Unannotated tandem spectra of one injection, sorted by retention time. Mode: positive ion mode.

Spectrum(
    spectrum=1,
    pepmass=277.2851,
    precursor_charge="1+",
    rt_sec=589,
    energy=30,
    masses=[57.071,86.097,92.075,92.080,98.976,107.967,112.896,114.893,114.983,116.986,117.022,132.138,134.972,134.997,135.033,135.957,146.154,149.023,152.983,153.967,158.012,158.973,159.008,159.033,175.064,175.985,176.023,176.983,177.018,177.043,177.980,193.996,194.993,195.054,195.989],
    heights=[137,41,55,48,999,86,146,54,69,490,51,298,60,167,51,115,520,552,93,182,214,254,173,68,44,114,228,430,265,192,101,99,243,58,196]
)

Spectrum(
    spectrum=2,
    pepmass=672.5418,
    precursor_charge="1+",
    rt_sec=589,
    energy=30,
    masses=[57.071,59.061,60.071,84.094,123.904,146.044,190.899,451.670],
    heights=[589,999,325,326,359,365,356,380]
)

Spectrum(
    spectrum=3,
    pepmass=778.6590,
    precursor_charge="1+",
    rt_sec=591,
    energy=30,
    masses=[139.181,146.981,184.072,227.023,239.058,243.018,255.054,271.049,273.012,303.818,489.772,495.999],
    heights=[245,311,263,384,648,395,813,999,259,248,312,291]
)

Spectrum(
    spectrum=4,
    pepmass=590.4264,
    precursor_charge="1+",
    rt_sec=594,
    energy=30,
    masses=[59.061,69.019,89.060,92.077,102.128,133.086,139.073,525.926,590.424],
    heights=[819,523,999,979,661,708,590,578,600]
)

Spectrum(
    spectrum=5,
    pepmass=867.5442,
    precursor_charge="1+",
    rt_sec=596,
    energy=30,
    masses=[80.054,86.097,92.074,120.071,146.982,175.227,184.074,219.811,391.180,577.523,599.498,600.504,723.492,724.490,782.559],
    heights=[70,327,118,84,999,73,157,79,88,100,233,148,260,129,227]
)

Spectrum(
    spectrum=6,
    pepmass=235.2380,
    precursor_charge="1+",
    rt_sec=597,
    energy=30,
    masses=[118.123,119.126,132.138],
    heights=[999,72,101]
)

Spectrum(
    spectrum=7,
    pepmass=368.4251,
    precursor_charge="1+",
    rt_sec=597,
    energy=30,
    masses=[57.071,71.086,92.075,92.080,95.086,96.109,101.060,102.062,102.128,104.993,107.967,109.102,120.966,129.055,147.065,179.114,198.256,268.258,368.426],
    heights=[50,60,73,113,77,47,105,47,87,66,55,46,59,121,74,49,58,50,999]
)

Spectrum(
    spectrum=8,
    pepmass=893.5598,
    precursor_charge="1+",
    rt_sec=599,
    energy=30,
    masses=[86.097,146.982,184.074,625.516,640.789,749.500,808.577,809.572],
    heights=[434,999,357,233,122,203,215,197]
)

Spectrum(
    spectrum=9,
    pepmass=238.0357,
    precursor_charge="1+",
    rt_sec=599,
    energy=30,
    masses=[118.123,119.126,132.138],
    heights=[999,100,98]
)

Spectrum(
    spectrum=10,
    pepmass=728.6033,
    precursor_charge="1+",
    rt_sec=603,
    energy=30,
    masses=[53.008,55.004,59.061,67.029,81.071,92.076,95.086,184.074,213.112,227.126,259.103,259.243,283.927,290.033,341.099,352.945],
    heights=[327,363,730,389,819,415,601,611,999,583,394,434,463,442,523,455]
)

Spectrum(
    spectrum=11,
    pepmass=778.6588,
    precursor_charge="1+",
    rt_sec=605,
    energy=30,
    masses=[59.907,92.080,99.064,184.074,211.027,227.022,239.059,241.053,243.016,253.037,255.054,271.048,508.824,721.755],
    heights=[134,356,152,373,183,278,839,191,224,205,723,999,184,193]
)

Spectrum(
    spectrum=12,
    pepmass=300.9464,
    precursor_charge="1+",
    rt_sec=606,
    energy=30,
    masses=[52.008,57.071,59.061,67.913,76.073,80.043,92.078,102.092,102.881,112.050,136.940,138.919,240.232],
    heights=[150,172,185,140,127,136,400,227,139,175,999,153,535]
)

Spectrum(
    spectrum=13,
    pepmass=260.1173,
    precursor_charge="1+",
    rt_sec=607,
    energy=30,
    masses=[96.922,98.976,101.950,114.983,116.986,117.022,132.138,134.996,135.033,140.002,146.154,153.967,158.012,158.929,158.973,159.008,159.033,160.045,160.926,161.041,175.985,176.023,176.983,177.018,177.044,178.056,178.960,179.993,194.994,195.988,258.280],
    heights=[65,999,90,79,445,97,446,121,42,92,78,80,166,51,193,55,44,142,74,42,95,110,320,80,77,56,89,64,55,50,54]
)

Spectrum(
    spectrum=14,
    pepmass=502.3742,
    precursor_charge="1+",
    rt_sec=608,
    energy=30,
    masses=[59.061,71.086,85.983,88.112,89.060,102.128,105.140,206.869,211.170,393.989],
    heights=[537,753,396,412,999,966,399,419,450,423]
)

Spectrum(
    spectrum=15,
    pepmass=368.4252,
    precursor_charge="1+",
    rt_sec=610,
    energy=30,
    masses=[57.071,71.086,101.060,102.128,107.967,111.044,129.055,143.991,148.019,167.081,184.850,298.717,368.425],
    heights=[31,37,52,58,39,54,95,35,32,34,40,35,999]
)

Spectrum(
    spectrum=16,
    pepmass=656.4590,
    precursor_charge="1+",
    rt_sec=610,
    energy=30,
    masses=[59.061,102.128,129.102,176.092,235.949,284.035,297.009,299.024,308.174,327.055],
    heights=[441,522,282,322,271,360,462,319,270,999]
)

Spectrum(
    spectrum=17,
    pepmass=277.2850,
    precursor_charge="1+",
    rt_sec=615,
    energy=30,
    masses=[57.071,92.076,98.976,107.967,112.896,114.983,116.986,117.022,132.138,134.973,134.997,135.957,146.154,149.023,152.983,153.967,157.975,158.012,158.930,158.973,159.007,159.033,175.065,175.985,176.023,176.941,176.983,177.018,177.043,177.978,189.100,193.996,194.993,195.989,196.015,274.271],
    heights=[114,85,999,56,122,72,544,56,266,76,170,142,713,591,63,185,62,139,105,233,190,80,59,53,311,48,470,247,199,102,46,100,284,217,47,43]
)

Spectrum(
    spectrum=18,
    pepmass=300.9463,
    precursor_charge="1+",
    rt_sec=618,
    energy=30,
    masses=[59.061,75.880,102.092,136.940,138.939,160.804,181.978,240.232,240.254],
    heights=[238,111,146,999,117,114,129,612,124]
)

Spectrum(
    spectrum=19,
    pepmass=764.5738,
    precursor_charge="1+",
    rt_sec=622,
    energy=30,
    masses=[60.082,102.128,103.131],
    heights=[50,999,68]
)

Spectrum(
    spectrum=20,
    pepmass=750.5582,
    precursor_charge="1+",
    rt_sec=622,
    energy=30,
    masses=[88.113,89.116],
    heights=[999,59]
)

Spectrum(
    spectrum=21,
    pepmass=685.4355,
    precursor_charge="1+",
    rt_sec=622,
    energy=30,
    masses=[52.630,59.061,60.135,81.071,179.476,685.433],
    heights=[72,147,92,111,95,999]
)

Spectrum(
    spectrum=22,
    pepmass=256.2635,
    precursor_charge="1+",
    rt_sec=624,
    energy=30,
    masses=[59.061,91.010,95.086,98.976,101.122,104.993,105.980,116.986,151.986,152.938,153.934,154.933,158.012,170.949,171.945,173.941,175.985,176.023,176.982,180.889,189.955,193.995,194.993,256.263],
    heights=[305,215,279,924,246,762,202,319,274,307,623,253,487,237,967,535,898,777,450,226,338,310,597,999]
)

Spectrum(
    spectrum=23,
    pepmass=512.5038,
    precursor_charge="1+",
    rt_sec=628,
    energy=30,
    masses=[59.061,102.128,104.993,107.967,119.066,242.867,256.263,283.262,314.060,360.806,469.107,512.501],
    heights=[345,445,336,279,204,262,999,791,285,277,266,558]
)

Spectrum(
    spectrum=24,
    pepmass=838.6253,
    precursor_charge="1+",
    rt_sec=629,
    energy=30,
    masses=[59.061,86.097,147.985,169.217,174.188,184.073,293.006,430.209,521.260,537.293,773.540,774.531],
    heights=[153,170,156,126,145,999,138,161,183,160,304,201]
)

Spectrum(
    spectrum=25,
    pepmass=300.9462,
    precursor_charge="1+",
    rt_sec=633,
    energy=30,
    masses=[59.061,91.061,102.092,136.940,138.938,199.990,200.984,240.232,241.238,264.279,288.325],
    heights=[344,172,367,999,195,252,310,728,199,202,193]
)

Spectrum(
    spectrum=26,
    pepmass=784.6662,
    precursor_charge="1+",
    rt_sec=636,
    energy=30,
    masses=[86.097,184.073],
    heights=[74,999]
)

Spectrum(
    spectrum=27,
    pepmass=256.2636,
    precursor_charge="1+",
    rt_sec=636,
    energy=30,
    masses=[58.066,59.061,71.087,95.086,98.976,104.993,116.986,135.968,152.938,153.934,157.975,158.012,171.944,173.942,175.985,176.023,181.086,189.955,194.992,256.263],
    heights=[272,218,143,252,366,304,196,184,291,294,314,326,999,320,432,386,153,263,279,645]
)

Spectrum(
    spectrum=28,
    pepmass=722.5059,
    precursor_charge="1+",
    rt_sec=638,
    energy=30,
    masses=[59.061,70.961,89.061,92.079,101.093,133.086,137.881,194.050,198.929,217.142,226.057,470.149,495.264,521.119,551.326,593.088,686.078],
    heights=[999,318,655,631,278,550,285,261,318,278,282,401,374,299,484,317,396]
)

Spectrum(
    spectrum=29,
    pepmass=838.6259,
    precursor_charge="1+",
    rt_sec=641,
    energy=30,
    masses=[59.062,78.935,86.097,92.078,107.968,184.073,250.784,254.782,268.977,386.362,451.526,521.252,532.841,637.995,773.549,774.538],
    heights=[154,131,327,189,128,999,149,142,183,193,192,174,159,151,355,339]
)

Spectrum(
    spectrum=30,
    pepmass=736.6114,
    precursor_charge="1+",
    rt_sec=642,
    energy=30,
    masses=[59.061,125.936,184.072,213.007,221.166,229.002,248.013,389.288],
    heights=[334,169,252,541,252,999,194,198]
)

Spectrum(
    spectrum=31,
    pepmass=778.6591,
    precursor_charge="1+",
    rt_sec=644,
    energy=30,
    masses=[59.061,62.089,92.076,92.992,199.192,199.856,211.027,227.022,237.044,239.058,240.059,243.017,253.037,255.053,256.054,257.050,261.029,271.048,272.049,273.046,289.059,491.335,539.749],
    heights=[83,61,111,77,90,86,139,516,69,801,132,474,157,677,180,84,80,999,258,104,170,114,86]
)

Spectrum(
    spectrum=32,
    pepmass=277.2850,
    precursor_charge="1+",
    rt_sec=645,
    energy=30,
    masses=[57.071,59.061,85.922,92.078,96.015,98.976,107.967,112.896,114.983,116.986,117.022,132.138,134.972,134.997,135.957,135.969,146.154,147.158,149.023,152.982,153.967,158.012,158.930,158.973,159.008,159.033,175.985,176.023,176.983,177.019,177.044,177.978,194.993,195.989],
    heights=[142,83,63,82,63,992,87,185,108,485,89,355,101,112,94,62,868,115,999,78,180,202,113,259,234,87,111,183,606,257,169,158,382,337]
)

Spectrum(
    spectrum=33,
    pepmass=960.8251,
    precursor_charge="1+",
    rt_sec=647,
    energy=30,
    masses=[92.075,92.080,285.165,443.054],
    heights=[930,999,899,919]
)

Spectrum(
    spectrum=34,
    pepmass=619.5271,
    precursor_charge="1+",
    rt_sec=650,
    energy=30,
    masses=[59.061,69.089,74.080,83.060,86.076,88.113,92.079,95.086,102.128,110.934,159.149,286.063,298.315,307.825,348.158,362.342,515.954,555.509,619.526],
    heights=[490,309,286,374,313,644,352,324,420,336,328,353,404,339,310,372,340,344,999]
)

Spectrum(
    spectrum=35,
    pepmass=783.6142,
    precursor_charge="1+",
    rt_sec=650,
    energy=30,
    masses=[59.061,70.020,92.079,102.128,142.929,184.072,241.055,287.195,468.493,545.275,546.661,562.754,622.265,628.521],
    heights=[999,343,918,411,537,989,533,402,496,535,471,481,552,500]
)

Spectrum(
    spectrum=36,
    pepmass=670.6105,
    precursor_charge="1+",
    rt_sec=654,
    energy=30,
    masses=[59.061,88.113,92.075,92.079,94.989,102.128,149.026,163.141,487.806,670.608],
    heights=[999,373,410,490,257,350,307,312,302,802]
)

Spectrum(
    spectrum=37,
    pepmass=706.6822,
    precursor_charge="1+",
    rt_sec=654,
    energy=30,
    masses=[59.061,60.045,88.113,109.958,123.834,142.101,220.140,308.294],
    heights=[999,225,156,107,140,111,146,168]
)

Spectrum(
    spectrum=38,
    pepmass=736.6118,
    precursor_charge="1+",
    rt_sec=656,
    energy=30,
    masses=[59.061,67.053,77.903,142.900,197.011,213.006,229.002,381.926],
    heights=[290,165,156,188,325,447,999,179]
)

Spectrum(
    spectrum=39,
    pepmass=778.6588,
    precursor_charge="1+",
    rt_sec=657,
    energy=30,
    masses=[59.061,92.076,108.935,118.123,142.122,184.074,211.027,219.036,225.007,227.022,228.023,236.274,237.043,239.058,240.059,243.018,244.017,253.039,255.053,256.054,257.051,271.049,272.050,273.045,289.059,290.063,382.914,397.690,417.918,491.338,492.343,604.029],
    heights=[112,117,62,85,68,93,166,68,72,404,80,67,95,970,161,525,80,132,797,149,112,999,273,136,189,65,63,72,69,118,150,67]
)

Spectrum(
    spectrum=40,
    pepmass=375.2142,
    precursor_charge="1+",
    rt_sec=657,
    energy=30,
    masses=[59.061,84.864,138.001,254.025,309.289,375.213],
    heights=[881,748,755,888,895,999]
)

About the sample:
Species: Homo sapiens
MS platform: Thermo Q Exactive Orbitrap
Strain: mobilized peripheral blood CD34+ cells
Material: cultured cells
Sample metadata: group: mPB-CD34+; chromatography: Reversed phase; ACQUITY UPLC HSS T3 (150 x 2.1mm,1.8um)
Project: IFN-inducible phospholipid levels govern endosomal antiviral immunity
